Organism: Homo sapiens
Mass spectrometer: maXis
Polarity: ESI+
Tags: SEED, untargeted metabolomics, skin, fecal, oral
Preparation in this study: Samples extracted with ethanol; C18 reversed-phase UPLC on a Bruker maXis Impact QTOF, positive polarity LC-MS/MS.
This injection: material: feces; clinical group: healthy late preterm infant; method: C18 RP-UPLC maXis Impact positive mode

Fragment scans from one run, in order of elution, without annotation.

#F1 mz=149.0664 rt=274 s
strong (>30%): 105.040 95.053
medium (5-30%): 77.042 149.066 106.044
weak (<5%): 96.060 78.050

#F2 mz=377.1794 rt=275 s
strong (>30%): 258.113 215.032 105.038
medium (5-30%): 197.021 295.098 313.111 179.010 209.077 197.091 191.068 160.999 149.067 314.110
weak (<5%): 206.097

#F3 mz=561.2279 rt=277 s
strong (>30%): 323.095 341.107 313.111 295.100 215.032
medium (5-30%): 197.021 324.099 342.109 179.010 314.116 261.120 277.088 255.065 296.101

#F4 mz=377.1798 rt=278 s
strong (>30%): 258.114 215.033 295.100 197.021 313.111
medium (5-30%): 179.010 105.038 197.093 191.068 206.098 145.077 277.087 209.078 160.999

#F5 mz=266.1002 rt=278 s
strong (>30%): 150.991 105.038 169.003 253.028 212.996
medium (5-30%): 209.036 148.997 235.017 163.083 231.003 132.980 191.024 95.053 194.985

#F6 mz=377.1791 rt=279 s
strong (>30%): 258.113 215.032 295.097 197.021 313.110 105.038
medium (5-30%): 179.009 197.092 209.078 206.096 191.067 160.998 277.086 145.077

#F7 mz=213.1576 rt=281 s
strong (>30%): 105.038 149.066
medium (5-30%): 81.075 91.059 95.053 107.089 79.058 93.074 106.042 133.107 95.090 77.043 131.091 105.074

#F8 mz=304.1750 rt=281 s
strong (>30%): 215.031 287.128 197.020 269.118 105.038 179.010 231.101
medium (5-30%): 191.065 295.098 251.108 160.998 209.078 288.131 243.103

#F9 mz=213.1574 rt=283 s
strong (>30%): 105.038 149.066
medium (5-30%): 95.053 106.041 93.075 77.042 91.058
weak (<5%): 107.089 81.074 150.067 105.075 99.048 119.065

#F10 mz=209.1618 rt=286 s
strong (>30%): 105.038 149.065
medium (5-30%): 169.081 193.085 95.053 77.042
weak (<5%): 105.074 133.108 91.058 167.070 81.074 185.081 99.049 106.039

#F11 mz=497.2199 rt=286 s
strong (>30%): 261.120 259.105
medium (5-30%): 497.220 437.196 262.123 377.173
weak (<5%): 260.107 317.148 175.119 438.200 117.074 257.123 285.075

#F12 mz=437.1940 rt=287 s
strong (>30%): 435.180
medium (5-30%): 235.142 377.173 175.119 435.288 437.190 435.257
weak (<5%): 317.148 133.107 236.147 378.177

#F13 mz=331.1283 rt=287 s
strong (>30%): 149.065 105.038
medium (5-30%): 331.129 150.069 215.029
weak (<5%): 106.042 81.074 123.084 197.018 141.095 93.073 119.090

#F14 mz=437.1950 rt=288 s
strong (>30%): 435.180
medium (5-30%): 235.142 377.172 435.252 175.119 435.289 437.193 317.149 125.101 246.151 227.137 245.148 228.140 189.119

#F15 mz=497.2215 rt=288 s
strong (>30%): 259.104 261.120
medium (5-30%): 260.108 262.123 497.218 437.196 377.172
weak (<5%): 175.120 117.074 263.126 317.152

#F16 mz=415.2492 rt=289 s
strong (>30%): 125.101 97.105 227.137 171.108
medium (5-30%): 189.120 415.248 261.120 107.090 83.090 126.105 149.067 135.084 143.112 105.038

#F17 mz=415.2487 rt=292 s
strong (>30%): 125.100 189.119 97.105 227.136
medium (5-30%): 415.249 171.108 107.089 83.089 135.085 153.097 126.105 261.121 143.111 397.238

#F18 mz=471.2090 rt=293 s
strong (>30%): 261.120 471.209 263.091 301.108 245.080 319.119
medium (5-30%): 233.089 227.068 262.124 227.137 245.148 302.107 259.097 283.097

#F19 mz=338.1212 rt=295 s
strong (>30%): 338.121 105.038 245.080 215.029 125.100 149.066
medium (5-30%): 179.013 197.022 131.006 121.104 149.101 131.085 119.091 263.096

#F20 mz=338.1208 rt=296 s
strong (>30%): 338.120 215.031 135.085 105.036
medium (5-30%): 107.090 81.074 151.080 285.106 336.191 245.081 335.239 287.127 285.085 131.091

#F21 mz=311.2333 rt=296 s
strong (>30%): 149.066 105.037
medium (5-30%): 293.223 81.074 107.089 197.020 165.133 109.106 119.089 145.106 275.212 137.063 215.028 95.089

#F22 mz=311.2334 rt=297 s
strong (>30%): 149.065 105.038
medium (5-30%): 235.093 109.104 125.063 95.090 165.096 293.221 139.117 133.106 163.118 107.089 151.118 95.052

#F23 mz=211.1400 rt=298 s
strong (>30%): 105.038 149.065
medium (5-30%): 95.052 106.041 77.042
weak (<5%): 150.068 81.037

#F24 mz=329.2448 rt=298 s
strong (>30%): 149.065 105.037
medium (5-30%): 293.223 139.117 157.128 109.105 107.090 193.130 211.142 95.090 85.032 155.113 125.100 123.085

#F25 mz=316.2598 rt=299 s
strong (>30%): 149.065 85.032 105.037
medium (5-30%): 316.261 257.184 150.068 144.108
weak (<5%): 106.040 86.036 91.058 155.147

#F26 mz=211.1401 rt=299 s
strong (>30%): 105.037 149.065
medium (5-30%): 95.053 77.042 95.090 106.041 91.057
weak (<5%): 81.037 105.075 150.068 107.091 83.090 193.129 129.070

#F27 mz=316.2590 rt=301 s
strong (>30%): 149.065 105.037
medium (5-30%): 85.031 150.068
weak (<5%): 106.040 316.258

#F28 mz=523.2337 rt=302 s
strong (>30%): 463.211 523.233 521.361 521.325 403.187 201.134
medium (5-30%): 464.212 343.161 520.315 117.074 261.115 143.091 283.142 157.104

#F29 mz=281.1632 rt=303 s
strong (>30%): 211.083
medium (5-30%): 225.097 207.088 199.083 197.068 181.068 183.088 212.088 165.076 155.089 210.074 239.115 107.090 105.037

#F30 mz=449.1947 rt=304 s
strong (>30%): 449.194
medium (5-30%): 333.106 245.148 447.253 139.116 203.135 259.164 241.152 227.136 334.109
weak (<5%): 125.099 189.120 447.287 171.107

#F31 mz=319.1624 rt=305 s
strong (>30%): 319.162
medium (5-30%): 197.122 149.065 105.038 215.031 150.068 228.237
weak (<5%): 106.040 197.018 149.020 91.058 95.090 157.108 123.085

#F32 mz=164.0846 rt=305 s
strong (>30%): 105.038 95.053
medium (5-30%): 77.042 106.042
weak (<5%): 84.964

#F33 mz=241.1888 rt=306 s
strong (>30%): 105.037
medium (5-30%): 163.081 106.041 95.053
weak (<5%): 77.042 197.018

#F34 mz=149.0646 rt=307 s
strong (>30%): 105.038 95.053
medium (5-30%): 77.042 149.065 106.040

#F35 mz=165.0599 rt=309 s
strong (>30%): 121.033 105.039
medium (5-30%): 95.052 77.042 106.040 165.059 111.049 122.037
weak (<5%): 84.963 163.032 65.042 96.056

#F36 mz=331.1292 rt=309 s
strong (>30%): 149.064 165.059 121.032 105.037
medium (5-30%): 150.068 166.063 122.036
weak (<5%): 106.040

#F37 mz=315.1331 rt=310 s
strong (>30%): 149.064 105.037
medium (5-30%): 150.067
weak (<5%): 106.040

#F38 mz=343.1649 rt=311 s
strong (>30%): 240.240 105.037 163.080
medium (5-30%): 241.242 183.179
weak (<5%): 164.086 85.032 149.062 106.041 105.074 95.090 197.021

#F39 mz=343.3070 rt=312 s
strong (>30%): 240.240 105.037
medium (5-30%): 163.080 241.244 183.181
weak (<5%): 109.105 164.083 106.041

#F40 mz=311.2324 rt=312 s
strong (>30%): 149.064 105.037
medium (5-30%): 149.102 95.051 275.208 107.089 309.211 133.105 109.106 125.099 97.105 131.089 309.138 215.036

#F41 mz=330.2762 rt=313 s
strong (>30%): 149.065
medium (5-30%): 105.038 165.060 121.032 150.068
weak (<5%): 147.121 85.031 84.084 215.029 197.018 264.202 93.072 95.088 133.105

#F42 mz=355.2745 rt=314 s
strong (>30%): 355.275 353.110 145.106 119.090 133.106 107.089 147.122
medium (5-30%): 247.176 159.122 185.139 213.169 105.074 199.154 261.193

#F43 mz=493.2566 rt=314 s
strong (>30%): 493.257 249.117
medium (5-30%): 305.144 491.310 491.273 250.121 245.146 465.266 125.103 163.118 261.114
weak (<5%): 447.255 285.072 490.303

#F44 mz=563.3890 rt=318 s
strong (>30%): 563.391
medium (5-30%): 561.357 227.134
weak (<5%): 261.116 337.112 323.193 125.099 353.114 245.144 447.289 373.198 415.250 213.121 355.186

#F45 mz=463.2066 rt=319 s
strong (>30%): 463.207
medium (5-30%): 347.118 461.264 461.295
weak (<5%): 149.065 233.086 251.134 348.126 261.120 197.017 273.176 133.066 105.038 133.105

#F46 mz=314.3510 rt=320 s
strong (>30%): 314.351 149.064
medium (5-30%): 105.036 158.195 202.222
weak (<5%): 150.067 184.211 106.040 200.207 203.226 95.051

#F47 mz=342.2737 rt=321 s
strong (>30%): 105.036 163.080 85.031 342.275
medium (5-30%): 283.198 144.105 164.082 215.026 133.105 123.085 181.160 163.152 240.237 149.065

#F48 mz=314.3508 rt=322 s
strong (>30%): 149.064 314.350 105.037
medium (5-30%): 150.068 158.195 202.222
weak (<5%): 95.053

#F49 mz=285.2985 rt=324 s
strong (>30%): 240.238
medium (5-30%): 241.244 215.029 183.182 121.105
weak (<5%): 105.073 113.063 237.069 97.106 95.086 105.039 139.115 109.068 128.989

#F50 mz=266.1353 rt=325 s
strong (>30%): 219.061 237.071 201.049 114.011 149.052 190.992
medium (5-30%): 162.997 209.002 128.989 167.063 140.009 146.999 221.075 144.984

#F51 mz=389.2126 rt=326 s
strong (>30%): 95.089 386.301 387.304 109.104 140.008 219.060 183.178 237.072 154.008 265.068 144.105
medium (5-30%): 163.011 321.130 123.120

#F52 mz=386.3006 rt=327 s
strong (>30%): 386.300 109.104 95.088 183.179
medium (5-30%): 165.168 144.106 123.120 81.072 83.088 97.104
weak (<5%): 327.226 85.031 110.108 145.054

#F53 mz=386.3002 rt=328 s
strong (>30%): 386.301 95.088 109.104 165.168 183.179
medium (5-30%): 144.105 123.120 81.073 83.088 85.032 97.104 67.057
weak (<5%): 327.226 96.092

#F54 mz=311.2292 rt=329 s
strong (>30%): 149.063 200.207 158.195 105.036
medium (5-30%): 147.048 119.053 107.089 197.021 133.105 119.090 150.069 156.180 81.073 149.101

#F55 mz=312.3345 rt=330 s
strong (>30%): 312.334 149.063
medium (5-30%): 105.036 158.195 200.206
weak (<5%): 95.087 147.046 150.066 107.088 109.105 119.054 135.120 121.104 201.209

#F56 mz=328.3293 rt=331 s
strong (>30%): 328.329
medium (5-30%): 149.063 188.169 186.227 105.035 265.223
weak (<5%): 95.089 107.088 98.985 170.160 150.066 109.103 125.097 93.072

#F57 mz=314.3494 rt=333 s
strong (>30%): 314.349
medium (5-30%): 149.063 186.226 105.036 174.189
weak (<5%): 156.178 150.066 187.229 312.333 184.209 172.172 69.072 200.205 106.038

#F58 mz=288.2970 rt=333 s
strong (>30%): 288.296 106.089
medium (5-30%): 88.078 105.038 70.068
weak (<5%): 197.017 149.061 165.135 119.089 263.085

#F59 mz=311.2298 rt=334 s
strong (>30%): 149.063 186.226 174.190 105.036
medium (5-30%): 156.180 215.026 291.204 184.210 172.174 309.211 95.088 121.104 105.072 69.072

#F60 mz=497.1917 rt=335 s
strong (>30%): 497.191 261.117
medium (5-30%): 277.076 495.301 129.054 259.097 233.084 381.104 494.289 165.097
weak (<5%): 105.036 163.080 267.060 123.117

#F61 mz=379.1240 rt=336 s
strong (>30%): 379.124
medium (5-30%): 377.241 133.104 149.062 105.037 285.068 109.067 377.203 215.138 263.081 97.103 173.098

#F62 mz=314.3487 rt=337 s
strong (>30%): 149.063 314.349 105.036
medium (5-30%): 150.067 312.333
weak (<5%): 245.074 186.226 231.059 109.104 106.039 95.088 174.190 200.206

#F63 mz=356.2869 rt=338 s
strong (>30%): 85.031 356.288
medium (5-30%): 297.211 144.105 105.036 163.078 149.064 121.105
weak (<5%): 83.087 86.034 177.167 95.087 179.072 109.103

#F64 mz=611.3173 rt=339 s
strong (>30%): 611.318
medium (5-30%): 423.207 437.225 609.344 211.100
weak (<5%): 227.132 365.147 424.212 197.083 438.226 213.115 125.099 609.286 189.117

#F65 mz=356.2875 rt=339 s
strong (>30%): 85.030 356.289
medium (5-30%): 297.213 105.036 144.105 149.062 163.078 83.088 191.074 121.031
weak (<5%): 147.048 215.027 97.103 109.103

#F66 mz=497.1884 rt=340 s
strong (>30%): 497.190
medium (5-30%): 233.083 381.102 261.116 382.107
weak (<5%): 234.086 157.087 305.108 495.305 149.062 145.104 383.109 215.028 95.088

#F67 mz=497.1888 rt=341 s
strong (>30%): 497.189 233.083 381.103
medium (5-30%): 382.107 261.116 234.085
weak (<5%): 277.074 305.106 129.055 375.147 383.105 157.088 149.063 235.093

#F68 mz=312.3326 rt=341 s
strong (>30%): 312.333 149.063
medium (5-30%): 105.036 172.174 186.226
weak (<5%): 109.103 173.176 95.089 187.228 184.210 277.222 107.087 170.153 106.039

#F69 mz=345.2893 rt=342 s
strong (>30%): 85.031
medium (5-30%): 105.036 163.079 285.212 144.105 345.290 183.178 149.062 133.031
weak (<5%): 86.033 286.216 95.088

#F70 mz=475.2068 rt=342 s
strong (>30%): 149.063
medium (5-30%): 163.078 105.036 149.027 415.194 473.265 355.176 150.065 257.106 262.118 361.129 233.083 120.086 429.345

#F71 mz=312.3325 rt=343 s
strong (>30%): 312.333 149.063
medium (5-30%): 105.035 172.172 186.224
weak (<5%): 109.104 150.067 187.229 95.088 215.026 184.209 147.120 107.088 93.072

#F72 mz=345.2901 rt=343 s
strong (>30%): 85.030 105.036 163.078
medium (5-30%): 144.105 285.212 345.293 147.119 229.149 149.063 106.040 183.176 86.034 133.031
weak (<5%): 286.214

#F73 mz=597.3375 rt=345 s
strong (>30%): 597.338 595.358
medium (5-30%): 409.229 437.222 227.133 211.098 407.067
weak (<5%): 189.116 125.098 387.244 410.231 371.222 337.109 261.115

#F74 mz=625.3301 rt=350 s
strong (>30%): 625.332 622.041 437.223
medium (5-30%): 623.042 540.016 211.099 227.133 438.226
weak (<5%): 478.000 558.028 415.239 475.999 189.117 541.019

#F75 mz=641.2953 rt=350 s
strong (>30%): 641.297 453.187 227.132 471.198
medium (5-30%): 263.086 454.193 337.114 415.169 472.203 228.136 301.104 245.074 338.111
weak (<5%): 639.348

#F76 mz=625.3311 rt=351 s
strong (>30%): 622.040
medium (5-30%): 625.331 623.044 540.016 477.996 437.220
weak (<5%): 558.026 151.078 476.001 393.977 623.360 541.024 413.983 455.994

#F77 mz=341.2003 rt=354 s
strong (>30%): 105.035 163.078 341.199
medium (5-30%): 106.038 164.082 285.134 93.073 109.101 133.102 119.090 215.026 135.120 91.057 95.087

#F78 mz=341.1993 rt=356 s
strong (>30%): 163.078 105.035
medium (5-30%): 341.197 164.083 106.039 215.029 161.062 107.052 247.089 107.086
weak (<5%): 285.130 91.055 137.099 123.121

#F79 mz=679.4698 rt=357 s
strong (>30%): 679.470 365.141 337.110
medium (5-30%): 366.146 367.214 365.235 335.223 338.111 363.123
weak (<5%): 677.394 677.355 337.242 163.079 367.157

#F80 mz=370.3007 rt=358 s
strong (>30%): 85.030 370.300
medium (5-30%): 144.103 149.062 86.034 311.228 121.105 209.192 105.035 135.119 123.119 161.063 295.231 109.104

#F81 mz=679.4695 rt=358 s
strong (>30%): 365.140 337.109 679.470
medium (5-30%): 366.145 338.114 365.236 367.213 365.200
weak (<5%): 363.125 677.449 366.235 367.150 363.220 335.223

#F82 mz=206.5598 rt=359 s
strong (>30%): 105.036 197.015 179.004
medium (5-30%): 77.041 150.987 95.052 160.994 106.038 117.005 119.088 168.997 180.011
weak (<5%): 147.984

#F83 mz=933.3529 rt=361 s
strong (>30%): 619.233 620.236
medium (5-30%): 637.243 621.234 469.053
weak (<5%): 638.247 622.235

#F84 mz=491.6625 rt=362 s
strong (>30%): 334.101 149.061 105.035
medium (5-30%): 475.113 371.085 335.104 215.025 389.096 285.068 476.116 197.014 150.065 267.057
weak (<5%): 179.004

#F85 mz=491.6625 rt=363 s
strong (>30%): 334.101 149.061 105.035
medium (5-30%): 475.113 371.085 335.104 215.025 389.096 285.068 476.116 267.057 197.015 150.065
weak (<5%): 179.004

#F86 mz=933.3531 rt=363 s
strong (>30%): 619.233 620.237
medium (5-30%): 621.236 637.245 469.054
weak (<5%): 638.247

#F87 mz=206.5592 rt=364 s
strong (>30%): 105.035 197.015 179.004
medium (5-30%): 77.040 95.049 160.990 150.985 106.041 196.984
weak (<5%): 169.000

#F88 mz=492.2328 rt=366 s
strong (>30%): 334.100 149.061 105.035
medium (5-30%): 475.112 184.075 371.085 335.103 215.025 389.094 285.067 197.015 476.115 150.065 267.057

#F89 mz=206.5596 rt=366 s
strong (>30%): 105.036 197.014
medium (5-30%): 179.005 160.993 95.051 150.987 77.039 168.998 106.037 180.005 78.043
weak (<5%): 202.020

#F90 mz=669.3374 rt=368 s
strong (>30%): 373.230 391.240
medium (5-30%): 371.215 669.339 374.233 353.082 355.219 337.108 353.203 392.243 667.322 389.225 338.115
weak (<5%): 334.101

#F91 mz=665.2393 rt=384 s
strong (>30%): 351.121 337.106
medium (5-30%): 352.124 338.110 663.426
weak (<5%): 353.128 371.211 339.110
